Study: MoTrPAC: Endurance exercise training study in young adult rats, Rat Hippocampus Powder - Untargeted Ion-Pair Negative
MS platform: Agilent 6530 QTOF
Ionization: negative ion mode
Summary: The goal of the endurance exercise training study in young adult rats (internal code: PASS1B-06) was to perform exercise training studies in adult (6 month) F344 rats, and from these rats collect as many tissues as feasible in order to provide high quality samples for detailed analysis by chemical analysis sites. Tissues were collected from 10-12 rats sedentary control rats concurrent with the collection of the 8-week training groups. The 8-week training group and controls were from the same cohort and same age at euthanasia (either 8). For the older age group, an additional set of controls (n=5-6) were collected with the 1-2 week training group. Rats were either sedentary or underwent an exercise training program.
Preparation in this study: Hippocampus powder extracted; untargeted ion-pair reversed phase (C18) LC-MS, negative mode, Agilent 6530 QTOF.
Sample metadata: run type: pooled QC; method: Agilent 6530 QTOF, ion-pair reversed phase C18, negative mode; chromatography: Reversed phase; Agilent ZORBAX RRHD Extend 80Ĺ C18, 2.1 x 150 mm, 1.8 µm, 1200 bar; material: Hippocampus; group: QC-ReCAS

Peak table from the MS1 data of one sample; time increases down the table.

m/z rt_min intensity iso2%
830.517 16.61 9.1e2 -
828.790 16.61 8.0e2 -
908.541 16.61 7.2e2 -
572.308 16.61 6.4e2 -
680.976 16.61 5.7e2 -
1105.469 16.63 1.9e3 -
494.299 16.63 1.9e3 -
788.545 16.63 1.3e3 -
856.502 16.63 1.1e3 62
377.267 16.63 1.1e3 -
568.393 16.63 9.5e2 -
890.572 16.63 7.8e2 -
835.048 16.63 6.4e2 -
571.373 16.65 1.4e3 -
949.533 16.65 1.2e3 -
380.242 16.65 9.8e2 -
963.896 16.65 7.3e2 -
981.950 16.65 7.0e2 -
895.562 16.65 6.4e2 -
964.488 16.65 6.2e2 -
570.327 16.65 6.0e2 -
955.660 16.66 8.9e2 -
812.506 16.66 8.5e2 -
716.458 16.66 6.7e2 -
407.296 16.66 6.2e2 -
786.595 16.66 6.0e2 -
1049.487 16.66 5.8e2 -
712.615 16.66 5.8e2 -
1161.474 16.68 9.6e2 -
1133.442 16.68 9.5e2 -
901.586 16.68 9.5e2 -
834.522 16.68 7.2e2 -
654.582 16.68 6.9e2 -
959.566 16.68 5.5e2 -
818.519 16.70 1.1e3 -
1077.499 16.70 7.4e2 -
469.030 16.70 6.7e2 -
826.591 16.70 5.8e2 -
1071.194 16.70 5.5e2 -
878.557 16.71 1.4e3 -
1050.479 16.71 8.5e2 -
568.315 16.71 8.2e2 -
1018.496 16.71 6.7e2 -
963.175 16.71 6.0e2 -
340.208 16.71 5.7e2 -
820.585 16.73 1.7e3 -
1048.469 16.73 1.4e3 -
557.323 16.73 8.4e2 -
893.548 16.73 7.3e2 -
853.504 16.73 6.2e2 -
830.534 16.73 5.9e2 -
669.446 16.73 5.8e2 -
918.549 16.73 5.6e2 -
552.367 16.75 1.3e3 -
904.555 16.75 1.2e3 -
888.572 16.75 1.2e3 -
963.491 16.75 1.2e3 -
415.324 16.75 8.2e2 -
862.624 16.75 7.2e2 -
1191.447 16.75 6.4e2 -
760.575 16.76 1.6e3 -
750.544 16.76 8.2e2 -
908.553 16.76 7.9e2 -
997.739 16.76 7.2e2 -
929.536 16.76 5.6e2 -
926.590 16.76 5.5e2 -
544.280 16.78 2.1e3 -
636.337 16.78 1.3e3 -
818.524 16.78 1.2e3 -
880.526 16.78 1.1e3 -
390.313 16.78 9.2e2 -
399.322 16.78 8.9e2 -
491.324 16.78 8.3e2 -
992.520 16.78 7.9e2 -
590.390 16.78 5.9e2 -
481.121 16.78 5.8e2 -
969.717 16.78 5.5e2 -
797.558 16.80 1.1e3 -
1162.476 16.80 9.7e2 -
333.281 16.80 9.6e2 -
297.153 16.80 8.6e2 -
957.550 16.80 7.6e2 -
774.496 16.80 6.9e2 -
721.315 16.80 6.5e2 -
815.704 16.80 5.7e2 -
847.550 16.83 2.2e3 -
891.593 16.83 8.2e2 -
554.007 16.85 1.1e3 -
713.630 16.85 9.3e2 -
651.078 16.85 7.1e2 -
747.564 16.85 6.6e2 -
758.573 16.85 5.8e2 -
595.993 16.85 5.8e2 -
889.591 16.86 1.2e3 -
704.568 16.86 1.0e3 -
940.602 16.86 8.7e2 -
638.986 16.86 8.3e2 -
725.666 16.86 6.0e2 -
949.880 16.86 5.5e2 -
1048.469 16.88 1.3e3 -
484.277 16.88 9.3e2 -
965.502 16.88 7.9e2 -
469.026 16.88 7.4e2 -
831.521 16.88 6.2e2 -
915.528 16.88 5.7e2 -
640.370 16.88 5.6e2 -
838.605 16.88 5.5e2 -
1111.209 16.88 5.5e2 -
768.527 16.90 1.4e3 -
610.409 16.90 1.3e3 -
777.572 16.90 8.7e2 -
633.038 16.90 7.6e2 -
964.493 16.90 7.3e2 -
577.374 16.90 6.1e2 -
931.532 16.91 1.8e3 -
820.611 16.91 1.6e3 -
1074.479 16.91 7.4e2 -
713.618 16.91 6.1e2 -
750.616 16.91 5.5e2 -
613.384 16.93 1.5e3 -
903.577 16.93 1.1e3 -
832.568 16.93 1.1e3 -
929.111 16.93 7.7e2 -
714.635 16.93 7.7e2 -
636.008 16.93 7.4e2 -
1134.448 16.93 7.2e2 -
859.542 16.93 6.6e2 -
812.505 16.93 6.5e2 -
654.596 16.93 6.4e2 -
878.553 16.95 1.5e3 -
743.632 16.95 9.6e2 -
1049.472 16.95 9.3e2 -
556.982 16.95 8.6e2 -
890.588 16.95 8.2e2 -
678.000 16.95 7.8e2 -
832.558 16.95 6.9e2 -
130.945 16.95 5.9e2 -
879.518 16.96 1.2e3 -
725.628 16.96 1.1e3 -
776.589 16.96 1.1e3 -
930.572 16.96 7.8e2 -
919.568 16.96 7.3e2 -
561.360 16.96 6.6e2 -
835.053 16.96 6.3e2 -
970.643 16.96 6.3e2 -
886.581 16.98 1.7e3 -
826.586 16.98 6.3e2 -
620.199 17.00 1.6e3 -
760.483 17.00 1.4e3 -
936.520 17.00 1.3e3 -
495.300 17.00 1.1e3 -
1089.841 17.00 9.6e2 -
469.030 17.00 8.9e2 -
821.500 17.00 8.5e2 -
537.428 17.00 8.2e2 -
773.665 17.00 6.8e2 -
770.494 17.00 6.8e2 -
912.633 17.00 6.2e2 -
873.777 17.01 1.9e3 54
983.817 17.01 1.7e3 -
977.774 17.01 1.6e3 -
734.506 17.01 1.6e3 -
1014.858 17.01 1.4e3 -
696.255 17.01 1.4e3 -
255.233 17.01 1.3e3 -
513.229 17.01 1.1e3 -
1025.916 17.01 8.8e2 -
705.177 17.01 8.3e2 -
956.779 17.01 8.1e2 -
1065.827 17.01 7.5e2 108
462.202 17.01 6.9e2 -
913.585 17.01 6.0e2 -
754.527 17.03 2.1e3 -
1014.811 17.03 2.1e3 -
465.175 17.03 1.6e3 73
1042.840 17.03 1.6e3 -
841.478 17.03 1.3e3 -
759.474 17.03 1.3e3 -
838.506 17.03 1.2e3 -
842.515 17.03 9.4e2 -
1062.756 17.03 9.4e2 -
699.229 17.03 9.2e2 -
955.776 17.03 7.7e2 -
615.256 17.03 7.6e2 -
830.514 17.03 6.8e2 -
425.276 17.05 2.2e3 34
428.250 17.05 2.2e3 41
431.225 17.05 2.0e3 -
510.254 17.05 1.8e3 -
538.197 17.05 1.7e3 -
611.277 17.05 1.5e3 -
953.038 17.05 1.4e3 -
776.573 17.05 1.2e3 -
1043.865 17.05 1.1e3 -
1070.810 17.05 1.1e3 -
539.505 17.05 1.0e3 -
702.204 17.05 9.9e2 -
980.747 17.05 9.2e2 -
751.546 17.05 8.1e2 -
281.249 17.05 8.1e2 -
